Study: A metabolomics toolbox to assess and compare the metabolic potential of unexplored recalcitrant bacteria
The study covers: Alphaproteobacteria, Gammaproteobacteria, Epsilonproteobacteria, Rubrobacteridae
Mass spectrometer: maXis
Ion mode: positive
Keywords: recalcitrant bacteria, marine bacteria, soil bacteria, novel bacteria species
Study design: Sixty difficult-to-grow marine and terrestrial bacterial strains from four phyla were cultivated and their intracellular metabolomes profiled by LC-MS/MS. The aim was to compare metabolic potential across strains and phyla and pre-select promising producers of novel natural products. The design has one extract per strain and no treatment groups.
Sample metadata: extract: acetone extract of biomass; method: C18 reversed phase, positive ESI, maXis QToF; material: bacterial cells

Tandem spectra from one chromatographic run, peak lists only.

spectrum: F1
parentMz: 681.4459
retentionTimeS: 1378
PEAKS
681.446		1000
650.427		46
199.169		26
678.953		25
650.925		22
$$$$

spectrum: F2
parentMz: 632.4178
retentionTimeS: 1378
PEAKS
632.417		1000
629.919		28
630.427		16
$$$$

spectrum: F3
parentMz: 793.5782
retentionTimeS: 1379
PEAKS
793.578		1000
760.019		16
$$$$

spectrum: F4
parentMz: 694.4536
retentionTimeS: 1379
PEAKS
694.454		1000
227.202		24
$$$$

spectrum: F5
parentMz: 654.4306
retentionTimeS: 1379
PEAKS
654.430		1000
651.932		14
$$$$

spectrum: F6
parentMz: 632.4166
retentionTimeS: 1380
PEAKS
632.417		1000
629.922		57
630.421		40
$$$$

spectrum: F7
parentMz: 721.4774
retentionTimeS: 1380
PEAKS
721.478		1000
654.429		19
$$$$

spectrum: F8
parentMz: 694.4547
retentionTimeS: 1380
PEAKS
694.454		1000
227.201		25
$$$$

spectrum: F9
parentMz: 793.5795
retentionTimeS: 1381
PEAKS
793.579		1000
759.524		38
760.025		32
$$$$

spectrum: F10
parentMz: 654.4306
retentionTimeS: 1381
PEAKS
654.431		1000
651.936		33
652.440		16
$$$$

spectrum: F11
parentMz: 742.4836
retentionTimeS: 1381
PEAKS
742.482		1000
676.441		35
$$$$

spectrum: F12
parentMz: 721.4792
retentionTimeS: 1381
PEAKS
721.477		1000
654.432		24
654.935		18
$$$$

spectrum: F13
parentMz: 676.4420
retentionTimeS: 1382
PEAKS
676.443		1000
673.949		18
$$$$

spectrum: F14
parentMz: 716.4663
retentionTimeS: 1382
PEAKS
716.467		1000
227.200		23
$$$$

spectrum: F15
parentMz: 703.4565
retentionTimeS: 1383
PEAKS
703.459		1000
701.470		72
226.952		68
90.977		49
$$$$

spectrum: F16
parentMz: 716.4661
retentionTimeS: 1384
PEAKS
716.467		1000
227.200		17
307.263		15
685.451		12
$$$$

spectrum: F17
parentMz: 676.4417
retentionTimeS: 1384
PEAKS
676.444		1000
673.950		37
674.451		22
265.962		15
$$$$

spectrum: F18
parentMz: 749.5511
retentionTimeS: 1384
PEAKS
749.553		1000
716.467		271
716.968		212
717.471		129
747.609		84
747.017		42
747.520		39
747.985		37
$$$$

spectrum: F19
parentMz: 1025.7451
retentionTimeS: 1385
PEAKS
1025.745		1000
1023.730		447
$$$$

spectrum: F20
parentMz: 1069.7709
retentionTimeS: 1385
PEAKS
1069.769		1000
1067.756		648
787.514		31
$$$$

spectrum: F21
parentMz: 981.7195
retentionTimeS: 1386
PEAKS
981.719		1000
979.704		329
$$$$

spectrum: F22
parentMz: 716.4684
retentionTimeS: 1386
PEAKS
716.468		1000
$$$$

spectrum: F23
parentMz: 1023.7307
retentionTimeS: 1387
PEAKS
1023.730		1000
1021.703		66
727.494		22
743.491		20
309.277		19
$$$$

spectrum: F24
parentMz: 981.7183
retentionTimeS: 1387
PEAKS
981.717		1000
979.703		587
$$$$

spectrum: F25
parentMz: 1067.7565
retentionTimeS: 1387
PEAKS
1067.756		1000
771.521		43
1065.728		28
787.518		27
$$$$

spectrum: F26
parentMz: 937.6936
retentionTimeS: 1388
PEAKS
937.693		1000
935.677		308
664.455		37
665.459		20
$$$$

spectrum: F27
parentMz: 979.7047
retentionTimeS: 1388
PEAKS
979.704		1000
977.681		23
309.277		17
$$$$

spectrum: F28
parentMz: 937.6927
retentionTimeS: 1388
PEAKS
937.694		1000
935.679		482
664.458		44
$$$$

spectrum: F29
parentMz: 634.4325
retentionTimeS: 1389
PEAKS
634.432		1000
226.952		94
362.927		33
90.976		30
632.419		29
632.922		27
$$$$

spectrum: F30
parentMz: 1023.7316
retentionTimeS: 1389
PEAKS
1023.731		1000
1021.713		44
$$$$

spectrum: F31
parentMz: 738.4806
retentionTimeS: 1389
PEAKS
738.481		1000
227.200		30
226.951		28
$$$$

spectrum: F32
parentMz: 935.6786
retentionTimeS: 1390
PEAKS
935.679		1000
664.454		37
933.662		31
732.441		25
$$$$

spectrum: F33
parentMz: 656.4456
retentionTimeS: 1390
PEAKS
656.445		1000
654.429		38
654.934		32
$$$$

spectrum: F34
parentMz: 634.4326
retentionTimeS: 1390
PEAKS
634.432		1000
226.952		93
90.977		43
632.421		29
362.927		26
$$$$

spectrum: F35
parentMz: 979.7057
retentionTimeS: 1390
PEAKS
979.704		1000
977.678		29
$$$$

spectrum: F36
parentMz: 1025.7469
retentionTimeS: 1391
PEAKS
1025.746		1000
1023.731		563
$$$$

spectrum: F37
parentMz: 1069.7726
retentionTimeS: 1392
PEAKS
1069.771		1000
1067.757		646
771.523		33
$$$$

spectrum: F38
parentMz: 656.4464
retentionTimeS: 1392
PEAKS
656.446		1000
654.932		27
654.432		23
$$$$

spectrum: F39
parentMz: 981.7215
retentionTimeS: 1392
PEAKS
981.721		1000
979.705		466
$$$$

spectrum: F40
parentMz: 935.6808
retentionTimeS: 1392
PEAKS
935.680		1000
664.457		44
$$$$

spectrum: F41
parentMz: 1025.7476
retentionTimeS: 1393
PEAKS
1025.744		1000
1023.730		474
$$$$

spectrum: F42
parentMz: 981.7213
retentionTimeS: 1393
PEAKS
981.717		1000
979.703		480
$$$$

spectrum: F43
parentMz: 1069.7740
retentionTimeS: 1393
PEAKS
1069.771		1000
1067.756		466
771.522		28
$$$$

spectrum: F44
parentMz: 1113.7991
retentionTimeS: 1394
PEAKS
1113.797		1000
1111.782		464
815.548		71
831.544		30
816.555		29
$$$$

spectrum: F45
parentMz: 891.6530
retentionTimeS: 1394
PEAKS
891.652		1000
827.709		137
889.633		52
$$$$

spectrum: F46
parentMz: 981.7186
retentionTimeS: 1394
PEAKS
981.717		1000
979.702		496
$$$$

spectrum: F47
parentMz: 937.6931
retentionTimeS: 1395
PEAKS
937.692		1000
935.678		403
$$$$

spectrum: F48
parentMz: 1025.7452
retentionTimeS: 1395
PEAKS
1025.744		1000
1023.729		566
$$$$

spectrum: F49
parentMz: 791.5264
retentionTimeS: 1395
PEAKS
791.526		1000
789.529		49
509.272		42
760.491		28
226.951		23
$$$$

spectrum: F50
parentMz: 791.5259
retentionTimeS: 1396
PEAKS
791.526		1000
789.530		40
509.271		37
789.018		23
$$$$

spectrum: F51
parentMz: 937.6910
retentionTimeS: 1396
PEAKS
937.692		1000
935.677		500
$$$$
